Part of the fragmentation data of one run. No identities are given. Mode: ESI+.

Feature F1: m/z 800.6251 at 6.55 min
peak_list = {184.073: 15, 742.571: 100, 800.616: 22}

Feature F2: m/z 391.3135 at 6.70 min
peak_list = {149.023: 100, 167.033: 12, 279.158: 7}

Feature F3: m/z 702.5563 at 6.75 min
peak_list = {337.272: 45, 338.275: 77, 339.280: 50, 364.261: 25, 365.264: 33, 366.265: 21, 462.284: 4, 560.509: 6, 561.517: 100, 684.522: 7}

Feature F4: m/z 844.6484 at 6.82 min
peak_list = {184.073: 12, 786.598: 100, 844.648: 20}

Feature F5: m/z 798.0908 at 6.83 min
peak_list = {184.074: 36, 603.537: 4, 625.517: 16, 626.523: 8, 749.512: 17, 750.517: 10, 786.595: 100, 787.602: 100, 788.602: 7, 798.090: 32}

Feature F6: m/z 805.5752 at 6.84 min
peak_list = {502.328: 15, 506.356: 9, 603.532: 5, 620.585: 1, 663.434: 3, 664.250: 2, 665.438: 2, 765.465: 2, 803.018: 1, 805.566: 100}

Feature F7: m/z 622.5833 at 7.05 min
peak_list = {59.063: 100, 605.637: 22}

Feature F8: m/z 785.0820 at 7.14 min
peak_list = {146.982: 29, 184.074: 54, 579.538: 39, 601.515: 59, 602.507: 28, 602.525: 15, 725.499: 64, 725.534: 22, 726.489: 43, 726.514: 100}

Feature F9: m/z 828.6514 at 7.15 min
peak_list = {184.072: 6, 361.264: 5, 653.557: 9, 768.611: 12, 770.602: 100, 770.650: 4, 828.649: 36}

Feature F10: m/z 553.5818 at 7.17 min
peak_list = {252.268: 7, 253.272: 8, 264.269: 65, 265.272: 67, 282.279: 11, 283.282: 12, 505.515: 7, 517.516: 21, 535.526: 100}

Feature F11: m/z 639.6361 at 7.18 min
peak_list = {88.113: 37, 264.269: 6, 534.523: 17, 552.531: 7, 639.633: 100}

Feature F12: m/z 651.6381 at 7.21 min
peak_list = {264.267: 32, 282.279: 5, 516.512: 8, 534.520: 100, 552.532: 33, 651.634: 23}

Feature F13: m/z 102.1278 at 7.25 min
peak_list = {60.048: 76, 60.084: 25, 102.129: 100}

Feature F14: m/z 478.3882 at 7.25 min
peak_list = {88.113: 100, 337.277: 21, 478.382: 68}

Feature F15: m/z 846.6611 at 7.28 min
peak_list = {184.072: 14, 788.614: 100}

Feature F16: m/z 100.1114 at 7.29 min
peak_list = {55.057: 100, 58.069: 7, 83.088: 62, 100.114: 77}

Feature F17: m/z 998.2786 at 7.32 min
peak_list = {266.998: 4, 281.050: 7, 341.018: 15, 355.067: 18, 371.100: 18, 429.081: 8, 445.115: 14, 503.102: 7, 963.240: 19, 998.290: 100}

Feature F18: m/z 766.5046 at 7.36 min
peak_list = {361.274: 9, 378.275: 43, 389.303: 100, 406.307: 10, 512.314: 8, 625.552: 26}

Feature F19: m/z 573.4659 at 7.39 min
peak_list = {59.063: 20, 355.276: 6, 412.340: 8, 468.405: 2, 573.470: 100}

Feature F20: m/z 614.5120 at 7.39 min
peak_list = {100.111: 100, 267.000: 45, 281.012: 76, 549.341: 32, 551.306: 64, 563.318: 33, 563.349: 48, 579.371: 85, 579.403: 37, 597.374: 34}

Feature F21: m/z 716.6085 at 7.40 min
peak_list = {325.267: 12, 339.287: 100, 353.304: 19, 378.276: 54, 392.290: 11, 462.294: 7, 575.538: 33, 601.517: 17, 601.537: 9, 698.552: 8}

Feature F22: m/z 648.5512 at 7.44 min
peak_list = {88.111: 12, 100.113: 5, 252.264: 6, 264.272: 25, 605.352: 3, 630.606: 45, 630.620: 7, 630.646: 21, 631.312: 3, 648.552: 100}

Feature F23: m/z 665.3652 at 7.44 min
peak_list = {252.262: 5, 264.266: 32, 282.277: 5, 518.531: 8, 530.529: 5, 548.537: 100, 566.545: 34, 567.255: 12, 567.275: 6, 623.316: 19}

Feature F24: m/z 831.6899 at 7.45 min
peak_list = {184.070: 19, 184.083: 3, 444.323: 1, 588.538: 12, 771.477: 12, 773.592: 3, 773.632: 17, 773.668: 5, 793.523: 12, 831.686: 100}

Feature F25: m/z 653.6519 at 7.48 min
peak_list = {88.113: 33, 264.270: 3, 530.539: 2, 548.540: 15, 548.571: 2, 566.542: 6, 653.652: 100}

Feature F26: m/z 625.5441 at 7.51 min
peak_list = {59.064: 43, 88.113: 3, 463.429: 2, 487.363: 8, 538.546: 4, 548.531: 2, 548.553: 7, 590.507: 11, 608.488: 4, 625.550: 100}

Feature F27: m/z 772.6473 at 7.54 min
peak_list = {184.072: 55, 631.562: 100}

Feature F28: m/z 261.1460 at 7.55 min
peak_list = {98.977: 100, 99.981: 41, 140.002: 29, 141.047: 13, 158.996: 21, 159.037: 13, 159.987: 20, 160.037: 27, 201.059: 13, 201.096: 24}

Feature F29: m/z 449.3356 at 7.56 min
peak_list = {59.063: 61, 419.310: 8, 449.337: 100}

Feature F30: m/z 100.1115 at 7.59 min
peak_list = {55.058: 100, 58.069: 7, 83.087: 79, 100.114: 85}

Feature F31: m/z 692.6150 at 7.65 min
peak_list = {83.089: 3, 100.114: 26, 319.187: 6, 319.201: 2, 319.222: 2, 577.483: 3, 577.500: 2, 577.525: 10, 632.458: 16, 692.614: 100}

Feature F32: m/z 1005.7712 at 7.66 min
peak_list = {413.270: 34, 615.489: 100, 652.594: 21, 776.599: 8, 835.668: 15, 835.708: 6, 887.661: 5}

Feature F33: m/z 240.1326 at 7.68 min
peak_list = {84.051: 3, 85.041: 36, 103.034: 7, 127.085: 57, 127.108: 5, 149.024: 10, 164.083: 5, 177.055: 11, 198.084: 10, 240.136: 100}

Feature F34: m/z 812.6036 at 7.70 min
peak_list = {184.071: 3, 607.566: 5, 627.527: 9, 629.553: 9, 641.508: 3, 642.510: 5, 753.511: 6, 753.540: 9, 753.594: 6, 812.610: 100}

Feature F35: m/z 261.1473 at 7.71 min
peak_list = {98.976: 100, 99.983: 23, 140.005: 41, 141.007: 16, 141.037: 57, 158.995: 20, 160.001: 21, 160.043: 13, 201.015: 33, 201.071: 9}

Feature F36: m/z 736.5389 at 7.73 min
peak_list = {74.098: 98, 179.007: 88, 203.108: 29, 387.001: 40, 439.342: 32, 611.236: 25, 663.462: 26, 701.564: 100, 701.590: 40, 719.567: 40}

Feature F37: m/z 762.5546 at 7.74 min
peak_list = {100.112: 4, 184.073: 11, 465.358: 3, 491.375: 2, 551.322: 3, 573.481: 4, 607.403: 3, 663.448: 7, 702.486: 2, 762.554: 100}

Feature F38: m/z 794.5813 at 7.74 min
peak_list = {132.136: 13, 378.269: 3, 389.312: 11, 406.315: 3, 417.327: 7, 512.307: 1, 653.539: 3, 653.564: 8, 792.065: 3, 794.589: 100}

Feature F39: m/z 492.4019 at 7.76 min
peak_list = {102.129: 100, 251.043: 8, 307.116: 6, 363.173: 9, 391.291: 7, 419.234: 8, 419.253: 6, 475.298: 24, 492.401: 60}

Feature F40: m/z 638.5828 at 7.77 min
peak_list = {338.275: 15, 339.285: 15, 340.294: 15, 341.295: 10, 603.524: 100, 621.530: 12}

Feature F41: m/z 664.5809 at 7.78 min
peak_list = {237.108: 16, 489.393: 16, 490.402: 26, 495.262: 18, 496.267: 27, 552.330: 35, 608.395: 32, 629.542: 20, 647.450: 20, 664.584: 100}

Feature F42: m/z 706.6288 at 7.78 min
peak_list = {59.063: 5, 83.084: 2, 88.078: 2, 88.114: 34, 100.114: 7, 413.264: 7, 529.539: 3, 547.444: 3, 548.445: 13, 706.630: 100}

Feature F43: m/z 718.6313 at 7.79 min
peak_list = {83.086: 2, 100.112: 20, 184.071: 2, 319.196: 3, 320.191: 2, 320.218: 2, 327.291: 2, 603.534: 21, 658.484: 6, 718.631: 100}

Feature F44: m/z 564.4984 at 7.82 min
peak_list = {193.010: 6, 277.180: 7, 361.186: 8, 463.424: 8, 519.472: 46, 519.516: 6, 547.384: 24, 547.419: 7, 547.465: 23, 564.497: 100}

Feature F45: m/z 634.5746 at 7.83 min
peak_list = {88.114: 37, 124.076: 31, 388.353: 74, 389.349: 27, 389.367: 100, 599.509: 13, 602.348: 20, 617.430: 20}

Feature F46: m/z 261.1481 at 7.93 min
peak_list = {98.975: 100, 99.980: 24, 140.001: 30, 141.003: 37, 141.038: 25, 159.033: 22, 159.998: 16, 160.033: 27, 201.058: 15, 219.117: 23}

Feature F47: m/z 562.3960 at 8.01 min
peak_list = {88.113: 44, 359.166: 9, 562.398: 100}

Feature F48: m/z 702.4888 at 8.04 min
peak_list = {617.506: 100, 617.565: 6, 644.492: 6, 644.531: 21, 702.480: 72}

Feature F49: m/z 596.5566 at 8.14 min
peak_list = {311.269: 7, 313.265: 25, 337.268: 65, 338.296: 21, 561.518: 100, 561.554: 24, 578.577: 15, 579.527: 65, 579.550: 23, 596.557: 27}

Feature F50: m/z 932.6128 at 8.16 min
peak_list = {199.075: 17, 219.177: 35, 255.136: 25, 311.200: 23, 764.441: 17, 820.469: 17, 839.693: 10, 876.521: 25, 876.559: 27, 932.604: 100}

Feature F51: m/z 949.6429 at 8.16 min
peak_list = {219.173: 20, 255.137: 13, 311.199: 13, 820.477: 13, 820.501: 8, 837.666: 10, 876.550: 13, 889.616: 22, 932.639: 20, 949.634: 100}

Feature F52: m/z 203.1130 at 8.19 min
peak_list = {82.999: 100, 101.010: 70, 102.091: 14, 115.057: 8, 143.017: 13, 143.052: 67, 143.067: 14, 161.095: 8, 185.033: 8, 203.110: 32}

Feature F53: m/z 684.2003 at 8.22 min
peak_list = {147.066: 2, 221.082: 4, 266.996: 3, 281.050: 4, 324.986: 3, 341.015: 18, 355.070: 11, 429.086: 27, 489.057: 3, 684.199: 100}

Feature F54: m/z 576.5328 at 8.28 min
peak_list = {233.193: 7, 277.212: 9, 321.243: 2, 447.269: 2, 525.900: 3, 559.363: 15, 559.391: 11, 559.425: 2, 574.672: 3, 576.533: 100}

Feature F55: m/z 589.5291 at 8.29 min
peak_list = {59.063: 25, 319.176: 2, 571.509: 1, 589.530: 100}

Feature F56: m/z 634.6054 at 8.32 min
peak_list = {250.252: 12, 262.251: 25, 264.267: 6, 598.588: 10, 616.600: 100, 634.607: 30}

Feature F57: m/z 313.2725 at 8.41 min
peak_list = {57.073: 3, 91.055: 49, 149.023: 69, 205.084: 18, 257.248: 4, 313.273: 100}

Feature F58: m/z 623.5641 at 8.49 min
peak_list = {264.268: 21, 265.270: 18, 587.594: 8, 605.603: 100}

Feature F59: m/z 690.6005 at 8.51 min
peak_list = {341.310: 34, 389.303: 35, 575.504: 52, 630.472: 12, 655.567: 32, 655.588: 17, 672.631: 12, 673.501: 10, 673.568: 16, 690.607: 100}

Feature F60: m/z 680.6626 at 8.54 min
peak_list = {381.297: 20, 383.321: 42, 407.315: 56, 409.328: 18, 495.265: 34, 551.328: 16, 575.502: 49, 607.391: 39, 663.450: 100, 680.655: 31}

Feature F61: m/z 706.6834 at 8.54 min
peak_list = {59.062: 7, 59.069: 2, 409.330: 7, 629.490: 3, 629.539: 5, 629.565: 3, 630.610: 3, 671.571: 3, 704.361: 4, 706.680: 100}

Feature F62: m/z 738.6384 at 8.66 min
peak_list = {88.113: 13, 353.207: 4, 580.533: 6, 619.505: 89, 703.573: 13, 738.631: 100}

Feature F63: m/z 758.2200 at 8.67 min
peak_list = {147.064: 2, 221.083: 3, 281.051: 14, 326.965: 2, 341.017: 8, 355.068: 5, 415.035: 5, 429.088: 9, 503.106: 10, 758.219: 100}

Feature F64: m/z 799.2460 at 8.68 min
peak_list = {59.064: 8, 149.019: 3, 391.278: 2, 391.295: 7, 392.285: 6, 636.604: 2, 659.623: 2, 763.475: 3, 797.018: 2, 799.250: 100}

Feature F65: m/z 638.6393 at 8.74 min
peak_list = {251.259: 5, 252.269: 4, 264.269: 13, 265.271: 18, 266.277: 8, 283.284: 4, 602.608: 8, 603.524: 7, 620.624: 100}

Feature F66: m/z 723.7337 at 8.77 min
peak_list = {88.113: 24, 551.326: 23, 608.566: 13, 616.176: 11, 618.602: 15, 663.423: 13, 663.454: 22, 705.508: 9, 706.495: 64, 723.724: 100}

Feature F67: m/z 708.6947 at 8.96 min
peak_list = {59.063: 9, 409.329: 21, 411.343: 12, 435.346: 15, 437.356: 5, 491.408: 4, 575.499: 21, 603.530: 11, 632.643: 5, 708.693: 100}

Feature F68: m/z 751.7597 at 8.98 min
peak_list = {88.112: 13, 102.129: 15, 265.281: 12, 616.623: 17, 632.630: 14, 633.638: 11, 634.643: 50, 652.655: 28, 695.544: 19, 751.759: 100}

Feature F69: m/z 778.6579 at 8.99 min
peak_list = {221.046: 22, 461.296: 9, 473.326: 33, 725.607: 15, 743.620: 100, 761.627: 13, 778.655: 97}

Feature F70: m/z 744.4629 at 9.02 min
peak_list = {272.922: 13, 337.267: 4, 591.184: 7, 599.499: 100, 600.497: 14, 603.529: 16, 609.188: 12, 744.461: 98}

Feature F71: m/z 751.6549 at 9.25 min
peak_list = {59.063: 7, 88.113: 28, 462.302: 6, 649.552: 5, 677.535: 21, 677.575: 5, 682.621: 14, 716.591: 11, 733.611: 100, 751.661: 51}

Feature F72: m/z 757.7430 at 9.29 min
peak_list = {83.086: 2, 100.112: 25, 337.240: 7, 338.243: 6, 697.583: 18, 757.739: 100}

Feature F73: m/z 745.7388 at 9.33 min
peak_list = {88.074: 2, 88.113: 50, 603.543: 3, 604.549: 6, 745.744: 100}

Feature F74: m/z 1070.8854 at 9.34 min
peak_list = {413.264: 74, 680.617: 86, 1070.893: 100}

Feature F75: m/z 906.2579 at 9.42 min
peak_list = {207.031: 1, 221.083: 3, 281.050: 4, 295.102: 1, 341.017: 5, 355.068: 13, 429.087: 18, 503.106: 2, 889.232: 1, 906.253: 100}

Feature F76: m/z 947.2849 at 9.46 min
peak_list = {59.063: 4, 862.570: 1, 903.729: 1, 944.240: 1, 947.286: 100}

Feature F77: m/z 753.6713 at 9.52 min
peak_list = {353.210: 7, 410.269: 13, 530.461: 5, 568.452: 9, 624.504: 62, 679.564: 15, 680.565: 100, 736.605: 16, 736.635: 35, 753.665: 50}

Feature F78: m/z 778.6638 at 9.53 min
peak_list = {221.047: 21, 461.290: 5, 473.329: 30, 725.608: 12, 743.617: 100, 761.637: 10, 778.658: 81}

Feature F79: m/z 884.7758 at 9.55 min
peak_list = {88.113: 33, 573.486: 95, 575.503: 100, 585.457: 12, 599.491: 11, 601.519: 50, 613.471: 8, 625.521: 16, 867.669: 12, 867.699: 34}

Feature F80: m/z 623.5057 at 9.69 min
peak_list = {199.072: 25, 241.084: 37, 255.136: 14, 297.147: 47, 311.201: 5, 353.208: 29, 511.365: 20, 511.389: 6, 567.436: 27, 623.505: 100}

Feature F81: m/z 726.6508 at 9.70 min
peak_list = {453.392: 29, 453.427: 8, 467.398: 19, 481.421: 8, 509.449: 9, 509.465: 10, 537.488: 13, 579.545: 18, 691.648: 10, 726.642: 100}

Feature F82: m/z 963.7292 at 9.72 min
peak_list = {165.128: 1, 291.234: 11, 329.240: 1, 347.258: 2, 655.490: 10, 655.529: 2, 845.692: 1, 963.724: 100}

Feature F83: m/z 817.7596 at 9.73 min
peak_list = {517.421: 25, 518.426: 43, 519.437: 59, 520.441: 100, 521.455: 26, 522.455: 47, 599.499: 33, 600.503: 99, 602.517: 29, 800.678: 67}

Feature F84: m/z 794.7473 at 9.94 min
peak_list = {495.433: 55, 496.439: 62, 497.445: 62, 520.441: 67, 521.446: 74, 549.473: 33, 576.502: 50, 577.509: 100, 578.521: 36, 579.521: 63}

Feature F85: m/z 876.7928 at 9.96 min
peak_list = {88.113: 3, 102.130: 6, 551.486: 2, 577.534: 4, 589.555: 2, 603.530: 3, 758.571: 3, 800.648: 8, 873.949: 3, 876.787: 100}

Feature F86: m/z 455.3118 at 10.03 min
peak_list = {135.115: 7, 149.135: 7, 197.078: 44, 231.093: 5, 391.263: 8, 414.270: 42, 423.297: 12, 437.294: 7, 437.320: 4, 455.312: 100}

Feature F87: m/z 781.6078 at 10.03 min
peak_list = {197.080: 12, 496.437: 4, 507.433: 4, 508.441: 7, 522.453: 4, 524.475: 4, 536.472: 4, 538.489: 5, 564.500: 5, 781.607: 100}

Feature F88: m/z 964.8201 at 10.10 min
peak_list = {88.113: 10, 292.239: 4, 656.524: 4, 663.472: 3, 800.676: 28, 904.662: 4, 929.774: 7, 947.599: 3, 947.659: 14, 964.810: 100}

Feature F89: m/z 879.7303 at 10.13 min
peak_list = {102.128: 14, 103.135: 2, 339.281: 1, 578.514: 1, 597.496: 2, 599.504: 2, 601.512: 2, 603.542: 1, 864.709: 1, 879.738: 100}

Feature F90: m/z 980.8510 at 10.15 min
peak_list = {102.127: 9, 281.049: 2, 291.229: 3, 355.056: 2, 355.078: 3, 655.473: 2, 655.504: 2, 927.772: 2, 963.729: 37, 980.852: 100}

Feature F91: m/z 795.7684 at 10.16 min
peak_list = {495.440: 55, 496.442: 89, 521.456: 53, 522.458: 100, 524.473: 30, 549.486: 17, 550.489: 40, 552.504: 23, 577.516: 35, 578.520: 99}

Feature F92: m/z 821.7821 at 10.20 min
peak_list = {521.454: 31, 522.458: 54, 523.471: 56, 524.474: 97, 547.470: 49, 548.474: 100, 575.501: 36, 576.505: 87, 578.520: 36, 604.536: 48}

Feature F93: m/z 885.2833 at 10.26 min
peak_list = {563.507: 5, 564.512: 8, 579.830: 4, 580.827: 36, 581.838: 20, 588.501: 3, 612.887: 24, 613.888: 10, 868.745: 6, 885.289: 100}

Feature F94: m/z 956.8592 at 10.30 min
peak_list = {88.113: 2, 100.113: 2, 101.113: 1, 102.128: 15, 291.226: 1, 631.543: 1, 939.759: 5, 939.809: 1, 953.814: 1, 956.854: 100}

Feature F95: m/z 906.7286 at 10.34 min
peak_list = {100.111: 7, 102.128: 100, 577.514: 5, 649.502: 4, 903.897: 5}

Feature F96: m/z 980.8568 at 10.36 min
peak_list = {100.112: 5, 291.232: 2, 429.091: 1, 612.469: 2, 655.492: 2, 673.504: 1, 675.530: 1, 927.782: 2, 963.731: 14, 980.850: 100}

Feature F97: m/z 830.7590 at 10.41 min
peak_list = {535.502: 90, 545.477: 42, 559.504: 100, 571.470: 68, 572.473: 58, 573.471: 70, 585.518: 83, 613.541: 40, 813.716: 77, 813.739: 65}

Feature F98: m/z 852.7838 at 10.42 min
peak_list = {551.492: 7, 552.494: 10, 553.504: 12, 554.511: 9, 555.515: 5, 576.505: 6, 577.505: 14, 578.511: 20, 579.514: 16, 852.780: 100}

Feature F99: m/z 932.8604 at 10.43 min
peak_list = {102.128: 27, 585.519: 1, 649.503: 1, 932.852: 100}

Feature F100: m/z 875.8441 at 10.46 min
peak_list = {574.488: 11, 575.499: 72, 576.502: 100, 577.514: 67, 578.517: 94, 601.515: 62, 602.518: 94, 603.532: 12, 604.533: 25, 858.758: 49}

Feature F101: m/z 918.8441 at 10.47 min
peak_list = {612.883: 10, 613.889: 100, 614.893: 70, 615.897: 6, 918.844: 6}

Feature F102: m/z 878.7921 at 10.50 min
peak_list = {576.503: 4, 577.506: 8, 578.514: 12, 579.516: 11, 580.529: 9, 603.517: 5, 604.524: 9, 605.537: 7, 861.778: 4, 878.796: 100}

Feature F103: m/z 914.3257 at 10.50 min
peak_list = {608.858: 2, 609.865: 28, 610.871: 34, 611.876: 24, 612.883: 13, 613.886: 5, 914.324: 100}

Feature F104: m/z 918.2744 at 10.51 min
peak_list = {612.882: 13, 613.888: 100, 614.893: 14}

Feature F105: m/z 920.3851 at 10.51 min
peak_list = {613.885: 34, 614.891: 82, 615.897: 100, 616.900: 5}

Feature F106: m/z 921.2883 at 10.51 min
peak_list = {613.888: 1, 613.911: 1, 614.893: 7, 614.918: 1, 615.894: 11, 616.899: 8, 918.373: 2, 921.296: 100}

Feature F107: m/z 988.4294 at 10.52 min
peak_list = {88.113: 9, 905.758: 3, 906.757: 55, 907.526: 3, 988.419: 100}

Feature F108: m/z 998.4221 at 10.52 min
peak_list = {88.112: 25, 89.116: 4, 100.115: 11, 102.125: 6, 102.130: 2, 116.142: 8, 297.106: 6, 604.541: 8, 938.730: 12, 998.416: 100}

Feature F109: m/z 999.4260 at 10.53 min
peak_list = {88.113: 4, 102.127: 3, 116.146: 6, 599.512: 3, 601.515: 14, 603.514: 3, 841.704: 4, 931.778: 8, 982.692: 6, 999.415: 100}

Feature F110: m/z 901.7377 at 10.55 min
peak_list = {578.520: 22, 599.502: 21, 600.505: 42, 601.517: 52, 602.520: 100, 603.533: 40, 604.536: 80, 627.533: 18, 628.536: 42, 884.774: 62}

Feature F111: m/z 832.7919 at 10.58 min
peak_list = {533.489: 18, 535.506: 100, 537.522: 40, 547.475: 18, 559.506: 94, 561.521: 91, 563.538: 19, 573.487: 32, 587.531: 85, 815.743: 47}

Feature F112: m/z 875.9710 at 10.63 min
peak_list = {575.500: 23, 576.504: 11, 577.515: 100, 578.526: 9, 579.530: 14, 601.515: 4, 602.523: 8, 603.531: 54, 605.546: 4, 859.769: 10}

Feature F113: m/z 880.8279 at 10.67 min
peak_list = {577.511: 37, 578.513: 66, 579.523: 100, 580.525: 98, 581.531: 75, 582.539: 28, 583.547: 16, 605.537: 37, 606.541: 57, 607.542: 42}

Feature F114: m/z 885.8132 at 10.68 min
peak_list = {588.546: 22, 590.555: 17, 601.513: 99, 603.529: 100, 605.553: 20, 626.519: 20, 627.528: 40, 628.527: 37, 867.778: 35, 868.779: 46}

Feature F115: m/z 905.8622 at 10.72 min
peak_list = {602.521: 26, 603.525: 69, 604.530: 94, 605.539: 100, 606.544: 94, 607.554: 45, 608.560: 38, 631.557: 8, 632.564: 10, 888.796: 21}

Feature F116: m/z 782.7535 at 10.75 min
peak_list = {495.438: 7, 509.490: 100, 523.470: 18, 537.522: 63, 565.554: 21, 765.733: 23, 782.751: 59}

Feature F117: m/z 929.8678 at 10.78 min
peak_list = {579.531: 44, 580.536: 69, 605.544: 21, 606.548: 50, 627.531: 49, 628.536: 100, 630.548: 41, 655.563: 27, 656.567: 79, 912.805: 97}

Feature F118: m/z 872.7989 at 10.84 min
peak_list = {587.504: 5, 589.518: 10, 601.516: 100, 615.533: 11, 872.788: 82}

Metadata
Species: Homo sapiens
Material: plasma
Project: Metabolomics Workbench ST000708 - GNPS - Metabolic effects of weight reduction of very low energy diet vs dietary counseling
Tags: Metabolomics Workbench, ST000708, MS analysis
